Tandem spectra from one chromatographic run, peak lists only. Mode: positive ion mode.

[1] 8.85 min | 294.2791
294.279,999
263.104,37
251.160,37
189.162,41
187.148,38
183.115,36
172.087,40
158.972,36
147.118,39
107.054,60

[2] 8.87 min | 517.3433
515.441,74
419.232,149
364.172,271
363.170,925
309.109,74
308.113,154
307.109,999
253.044,87
252.049,102
251.047,664

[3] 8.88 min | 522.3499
520.580,999
412.379,543
298.336,514
296.329,514
272.298,643
254.285,585
239.244,468
217.197,567
135.115,602
123.118,585

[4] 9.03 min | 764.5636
764.563,999
704.418,10
576.502,12
541.326,13
496.321,17
334.273,12
219.173,15
185.104,11
184.076,13
111.113,13

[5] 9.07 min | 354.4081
354.409,999
352.359,14
102.092,9

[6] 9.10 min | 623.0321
623.031,929
558.015,327
541.006,141
540.006,999
477.989,373
475.992,214
455.987,174
415.972,135
413.975,129
393.969,252

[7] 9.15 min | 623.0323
623.032,978
558.014,340
541.012,112
540.004,999
477.987,321
475.991,198
455.987,204
415.975,138
413.977,135
393.970,207

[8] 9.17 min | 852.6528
852.654,741
602.428,262
601.425,377
583.344,258
545.363,999
490.304,213
489.297,619
383.260,669
219.175,403
163.113,694

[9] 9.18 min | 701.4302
701.432,999
259.168,24

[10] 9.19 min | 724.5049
679.449,774
662.441,500
661.438,999
623.385,465
606.375,407
605.374,898
567.324,449
549.312,761
511.260,331
495.265,312

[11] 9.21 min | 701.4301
701.428,999
600.497,12
338.337,10
265.258,15
259.169,74
230.090,24
203.105,13
186.105,12
119.090,15
95.082,11

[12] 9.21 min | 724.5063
679.444,723
662.447,332
661.436,995
624.391,350
623.383,821
605.375,472
567.324,999
551.335,374
549.305,417
511.257,581

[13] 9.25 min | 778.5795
778.579,999
496.318,7
348.284,7
184.071,16

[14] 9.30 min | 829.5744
829.571,279
773.503,123
757.498,184
756.502,632
755.500,999
754.492,235
717.448,201
716.434,167
715.432,76
687.445,111

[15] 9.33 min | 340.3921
340.391,999
338.342,347
338.282,28
322.342,98
285.289,32
203.070,26
165.100,32
135.118,53
111.083,27
101.079,26

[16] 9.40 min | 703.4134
703.418,139
685.402,203
673.386,150
672.388,525
671.387,999
645.360,90
497.277,72
483.227,135
367.145,67
228.139,84

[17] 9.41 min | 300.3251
300.324,52
298.347,112
282.281,41
259.155,37
255.290,154
254.283,999
212.234,118
184.889,49
170.188,36
102.096,34

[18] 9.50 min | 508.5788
508.581,999
506.560,25
469.380,19
357.390,23
356.388,190
338.377,28
287.173,24
284.333,25
284.294,15
256.300,21

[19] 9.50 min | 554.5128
552.605,54
551.621,31
356.393,20
296.333,40
283.282,26
282.277,135
265.272,157
264.268,999
253.268,68
252.268,280

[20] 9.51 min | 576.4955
576.496,999
574.511,208
573.509,256
326.386,112
298.317,110
295.314,106
267.264,167
239.236,193
185.102,190
95.087,169

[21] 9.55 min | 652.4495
608.393,125
607.394,212
553.333,58
552.333,257
551.329,588
496.269,328
495.266,999
440.208,102
439.202,323
383.143,79

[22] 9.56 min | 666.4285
629.372,419
608.405,77
607.389,160
552.330,222
551.329,611
496.269,336
495.265,999
440.206,148
439.201,448
383.137,74

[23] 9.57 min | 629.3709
629.373,999
627.542,30
592.369,14
583.481,29
531.367,13
342.207,19
319.214,17
270.305,14
184.076,14
138.127,14

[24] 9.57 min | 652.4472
608.383,85
607.393,274
553.346,75
552.326,174
551.329,718
496.271,358
495.265,999
440.208,162
439.202,426
383.146,162

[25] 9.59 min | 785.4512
785.456,999
782.591,18
340.384,11
277.215,18
264.236,11
219.172,19
198.126,11
184.077,33
124.112,11
105.077,13

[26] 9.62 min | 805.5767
805.572,221
774.583,209
773.581,641
772.581,999
569.430,142
568.425,332
553.402,166
512.360,202
511.356,583
219.174,348

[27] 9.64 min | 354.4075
354.407,999
352.365,10
336.363,7
310.350,9
260.171,5
226.265,7
135.116,7
96.080,6

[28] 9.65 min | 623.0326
623.036,999
620.710,180
558.017,345
541.010,145
540.008,890
477.995,300
475.995,203
455.991,191
413.973,202
393.971,174

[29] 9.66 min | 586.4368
586.434,97
531.377,126
530.374,340
476.318,48
475.315,320
474.311,999
419.253,105
418.248,445
362.187,148
306.125,35

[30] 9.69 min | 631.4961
587.440,134
586.437,305
532.376,43
531.377,209
530.374,636
475.315,291
474.311,999
419.254,45
418.248,247
362.188,37

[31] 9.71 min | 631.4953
629.542,92
593.411,62
587.439,163
586.442,358
531.378,397
530.375,727
475.321,259
474.310,999
418.251,256
362.184,60

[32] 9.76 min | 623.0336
623.034,999
620.708,252
558.018,353
540.005,837
477.988,342
475.997,105
455.990,210
413.978,172
393.971,185
331.957,187

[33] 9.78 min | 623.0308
623.031,873
620.702,309
558.014,319
540.004,999
477.988,493
475.992,309
455.988,173
413.974,167
393.969,223
331.956,180

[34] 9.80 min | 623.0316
623.032,903
620.703,272
558.017,336
540.007,999
477.987,344
475.990,192
455.991,175
415.974,163
393.973,214
351.958,154

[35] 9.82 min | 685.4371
685.434,999
630.367,80
629.382,146
574.300,36
573.307,73
498.273,101
497.279,220
441.220,39
424.209,36
135.116,32

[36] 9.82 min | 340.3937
340.393,999
338.337,99
338.235,55
294.239,60
219.060,53
168.141,58
114.093,59

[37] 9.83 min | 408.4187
408.417,999
366.406,60
297.257,53
163.148,54
149.129,65
145.104,57
134.104,50
131.086,55
113.069,52
100.074,120

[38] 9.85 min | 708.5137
663.459,179
609.395,145
608.394,168
607.392,468
552.332,275
551.327,999
496.274,246
495.264,834
439.207,551
383.136,172

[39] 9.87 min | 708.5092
664.462,107
663.444,128
608.389,248
607.393,532
552.324,342
551.330,999
496.265,172
495.265,558
439.204,522
383.138,160

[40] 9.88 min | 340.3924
340.394,999
296.334,59
294.303,64
262.264,69
251.121,55
239.163,55
160.084,68
135.114,57
114.136,50
110.107,59

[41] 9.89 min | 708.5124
663.447,129
608.393,216
607.388,546
553.331,111
552.329,315
551.324,999
496.274,207
495.267,681
440.202,129
439.200,386

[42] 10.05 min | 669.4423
622.015,999
593.357,267
537.303,465
536.336,215
475.990,236
425.178,271
350.163,253
199.141,246
181.084,344
95.091,344

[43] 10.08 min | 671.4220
671.419,999
669.595,108
669.444,189
605.539,66
604.525,190
361.195,51
182.090,51
181.168,64
121.101,61
109.100,51

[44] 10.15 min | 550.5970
550.598,999
534.597,153
356.381,171
300.327,78
298.303,84
296.328,260
285.353,85
272.292,115
267.263,292
266.258,84

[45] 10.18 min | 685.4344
685.434,999

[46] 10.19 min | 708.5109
664.455,265
663.451,621
609.398,85
608.394,382
607.389,916
552.331,371
551.326,999
496.268,277
495.265,882
439.203,163

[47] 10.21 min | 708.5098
664.453,209
663.455,396
609.390,72
608.392,343
607.392,677
552.331,343
551.327,893
496.268,288
495.266,999
439.202,210

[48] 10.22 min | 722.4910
685.434,999
664.451,85
663.451,192
608.392,143
607.390,410
552.332,262
551.326,557
496.268,191
495.263,698
439.202,117

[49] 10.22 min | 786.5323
663.451,174
608.389,116
607.387,272
552.334,130
551.329,312
496.265,107
495.268,336
125.083,171
124.088,999
123.093,250

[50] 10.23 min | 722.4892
685.434,999
664.459,95
663.450,171
608.391,201
607.388,380
552.328,210
551.327,521
496.269,139
495.265,583
439.199,132

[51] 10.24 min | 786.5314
663.456,139
609.392,72
608.391,115
607.391,192
552.325,101
551.330,335
496.261,107
495.263,320
124.088,999
123.093,138

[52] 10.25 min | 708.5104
664.457,193
663.453,480
608.392,328
607.389,808
553.330,77
552.330,365
551.327,999
496.268,255
495.264,967
439.201,150

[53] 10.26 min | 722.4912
685.435,999
664.454,63
663.452,129
608.395,106
607.390,280
552.330,125
551.328,389
496.271,107
495.265,355
439.203,68

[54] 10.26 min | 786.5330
663.458,68
608.392,94
607.391,214
552.332,51
551.326,208
496.268,67
495.266,170
125.086,143
124.087,999
123.093,106

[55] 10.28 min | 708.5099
664.457,231
663.452,472
608.392,308
607.390,783
553.333,72
552.330,329
551.327,999
496.268,235
495.265,872
439.203,163

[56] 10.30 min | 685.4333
685.434,999

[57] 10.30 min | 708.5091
664.457,216
663.453,437
608.393,324
607.391,739
553.334,72
552.331,357
551.327,999
496.270,310
495.264,916
439.202,170

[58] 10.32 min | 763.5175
496.273,54
297.218,42
185.988,38
164.007,38
104.072,57
102.130,255
102.074,43
101.073,999
98.081,61
97.079,108

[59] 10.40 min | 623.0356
623.030,777
620.705,343
558.019,163
540.004,999
477.989,360
475.993,237
455.987,166
415.973,292
393.970,161
351.965,163

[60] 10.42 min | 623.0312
623.032,999
620.709,295
558.015,369
540.008,800
477.992,427
475.994,290
455.992,224
415.973,130
413.977,226
393.968,355

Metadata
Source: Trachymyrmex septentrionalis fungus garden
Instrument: maXis
Method: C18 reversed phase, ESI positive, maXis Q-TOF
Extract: dichloromethane:methanol 2:1
Material: fungus garden
Study: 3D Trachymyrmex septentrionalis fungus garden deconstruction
